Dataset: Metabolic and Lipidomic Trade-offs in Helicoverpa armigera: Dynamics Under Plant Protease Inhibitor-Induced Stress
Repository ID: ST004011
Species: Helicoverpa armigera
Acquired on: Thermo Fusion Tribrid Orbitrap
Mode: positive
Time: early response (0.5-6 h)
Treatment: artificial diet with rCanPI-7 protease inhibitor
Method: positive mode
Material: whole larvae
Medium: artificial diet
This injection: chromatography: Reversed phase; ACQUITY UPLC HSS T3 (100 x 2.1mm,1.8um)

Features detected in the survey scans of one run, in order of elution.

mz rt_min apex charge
681.480 1.75 7.0e4 -
511.826 1.75 6.3e4 -
484.230 1.78 1.1e6 1
478.386 1.78 3.3e5 1
545.265 1.78 2.9e5 -
419.238 1.78 2.4e5 -
445.244 1.78 1.8e5 -
525.288 1.78 1.8e5 -
476.291 1.78 1.7e5 -
522.302 1.78 1.5e5 -
476.248 1.78 1.3e5 -
844.528 1.78 1.2e5 -
536.296 1.78 1.2e5 -
340.282 1.78 1.1e5 -
1041.510 1.78 9.6e4 -
277.178 1.78 8.4e4 -
518.388 1.78 8.1e4 -
784.581 1.78 7.3e4 -
965.555 1.78 6.0e4 -
880.562 1.78 5.9e4 -
804.531 1.78 5.4e4 -
490.287 1.81 9.1e5 1
429.270 1.81 6.7e5 1
339.248 1.81 5.4e5 1
422.324 1.81 5.3e5 1
806.547 1.81 3.4e5 1
786.521 1.81 1.9e5 1
943.573 1.81 1.8e5 1
293.173 1.81 1.6e5 -
408.392 1.81 1.5e5 -
426.258 1.81 1.5e5 -
1061.576 1.81 1.4e5 -
522.259 1.81 1.1e5 -
362.324 1.81 1.0e5 -
985.619 1.81 9.1e4 1
459.267 1.81 9.0e4 -
336.309 1.81 8.3e4 -
638.362 1.81 7.6e4 -
582.207 1.81 7.5e4 -
424.303 1.81 7.5e4 -
946.582 1.81 7.5e4 -
414.355 1.81 7.4e4 -
455.334 1.81 7.0e4 -
322.293 1.81 5.0e4 -
509.284 1.84 6.3e5 1
528.302 1.84 2.8e5 1
344.314 1.84 2.7e5 1
360.241 1.84 2.4e5 1
846.544 1.84 2.2e5 1
504.269 1.84 2.1e5 1
896.568 1.84 1.1e5 1
526.311 1.84 7.4e4 -
473.263 1.84 7.0e4 -
351.191 1.84 5.6e4 -
818.547 1.84 5.4e4 -
340.246 1.84 5.1e4 -
309.240 1.87 6.8e5 -
344.277 1.87 5.0e5 1
395.228 1.87 2.8e5 1
371.324 1.87 2.2e5 -
358.329 1.87 1.9e5 -
464.274 1.87 1.8e5 -
531.266 1.87 1.4e5 -
384.308 1.87 1.0e5 -
437.371 1.87 7.6e4 -
506.285 1.87 6.8e4 -
358.256 1.87 5.4e4 -
477.315 1.87 5.4e4 -
460.291 1.87 5.3e4 -
984.551 1.87 5.2e4 -
372.308 1.90 1.1e6 1
520.238 1.90 2.6e5 1
566.243 1.90 2.3e5 1
491.274 1.90 2.2e5 1
608.290 1.90 1.6e5 -
588.225 1.90 1.6e5 -
395.274 1.90 1.1e5 -
749.384 1.90 7.6e4 1
656.212 1.90 7.3e4 -
401.236 1.90 7.2e4 -
298.272 1.90 6.9e4 -
326.267 1.90 6.5e4 -
708.485 1.90 5.9e4 -
845.532 1.90 5.6e4 -
284.329 1.90 5.4e4 -
467.299 1.90 5.1e4 -
328.319 1.93 2.0e5 -
391.254 1.93 1.9e5 -
267.170 1.93 1.7e5 -
442.220 1.93 1.5e5 1
832.562 1.93 1.4e5 -
502.288 1.93 1.3e5 1
340.228 1.93 1.2e5 -
664.457 1.93 9.3e4 -
424.360 1.93 7.4e4 -
553.248 1.93 6.6e4 -
280.262 1.93 6.5e4 -
380.334 1.93 5.8e4 -
910.573 1.93 5.7e4 -
592.369 1.93 5.4e4 -
336.220 1.93 4.9e4 -
369.272 1.96 6.5e5 1
532.277 1.96 5.0e5 1
316.282 1.96 3.5e5 1
494.299 1.96 1.6e5 -
830.547 1.96 1.3e5 1
969.589 1.96 1.2e5 1
494.342 1.96 1.1e5 -
395.288 1.96 9.4e4 -
1011.635 1.96 9.3e4 -
868.526 1.96 8.3e4 -
620.433 1.96 7.8e4 1
365.227 1.96 7.3e4 -
425.193 1.96 7.3e4 -
330.298 1.96 7.2e4 -
415.314 1.96 4.6e4 -
381.201 1.96 4.6e4 -
353.266 2.00 1.2e6 1
318.298 2.00 8.8e5 1
284.293 2.00 6.8e5 1
409.232 2.00 6.4e5 1
812.537 2.00 4.4e5 1
371.277 2.00 3.1e5 1
834.520 2.00 1.8e5 1
468.386 2.00 1.3e5 -
415.279 2.00 1.1e5 1
315.266 2.00 8.9e4 -
360.272 2.00 8.1e4 -
584.290 2.00 7.4e4 -
512.413 2.00 7.1e4 -
417.222 2.00 6.3e4 -
550.311 2.00 5.5e4 -
388.303 2.00 5.4e4 -
829.536 2.00 5.0e4 -
465.140 2.00 4.8e4 -
452.274 2.03 9.3e5 1
810.521 2.03 2.4e5 1
416.334 2.03 1.7e5 1
537.300 2.03 1.5e5 1
341.204 2.03 1.3e5 -
532.345 2.03 1.1e5 -
269.246 2.03 1.1e5 -
576.407 2.03 9.2e4 1
474.256 2.03 7.6e4 -
608.316 2.03 6.4e4 -
553.274 2.03 5.9e4 -
365.206 2.06 4.8e5 1
291.230 2.06 3.6e5 1
573.300 2.06 3.1e5 1
437.346 2.06 2.3e5 1
279.157 2.06 2.1e5 1
555.290 2.06 2.0e5 1
327.251 2.06 1.7e5 -
314.275 2.06 6.8e4 -
283.281 2.06 6.4e4 -
476.310 2.06 6.3e4 -
635.422 2.06 4.5e4 -
227.163 2.06 4.5e4 -
301.139 2.09 8.1e5 1
454.290 2.09 5.5e5 -
333.180 2.09 4.9e5 1
488.261 2.09 4.3e5 1
293.246 2.09 4.0e5 1
611.425 2.09 2.2e5 1
595.357 2.09 1.6e5 1
259.204 2.09 1.3e5 1
532.381 2.09 1.1e5 1
328.355 2.09 8.5e4 -
409.191 2.09 6.4e4 -
417.237 2.09 6.2e4 -
418.304 2.09 5.8e4 -
406.273 2.09 5.4e4 -
369.220 2.09 5.2e4 -
643.451 2.09 4.6e4 -
367.222 2.12 6.2e5 -
329.266 2.12 5.1e5 1
408.247 2.12 9.7e4 -
339.188 2.12 9.0e4 -
287.220 2.12 7.2e4 -
398.324 2.15 1.2e6 1
502.313 2.15 1.2e6 1
314.340 2.15 6.2e5 -
307.225 2.15 2.3e5 -
293.209 2.18 9.5e5 1
498.280 2.18 5.9e5 1
428.370 2.18 5.5e5 -
325.235 2.18 5.1e5 1
313.272 2.18 4.4e5 -
354.334 2.21 8.9e5 -
1064.657 2.21 5.6e5 -
1013.651 2.21 5.5e5 -
995.604 2.21 3.3e5 1
1041.125 2.24 7.9e5 -
520.411 2.24 5.8e5 -
1021.607 2.24 5.0e5 -
516.835 2.27 9.2e5 -
581.306 2.27 8.2e5 -
1029.632 2.27 4.9e5 1
1020.102 2.27 4.8e5 -
1001.653 2.27 3.7e5 -
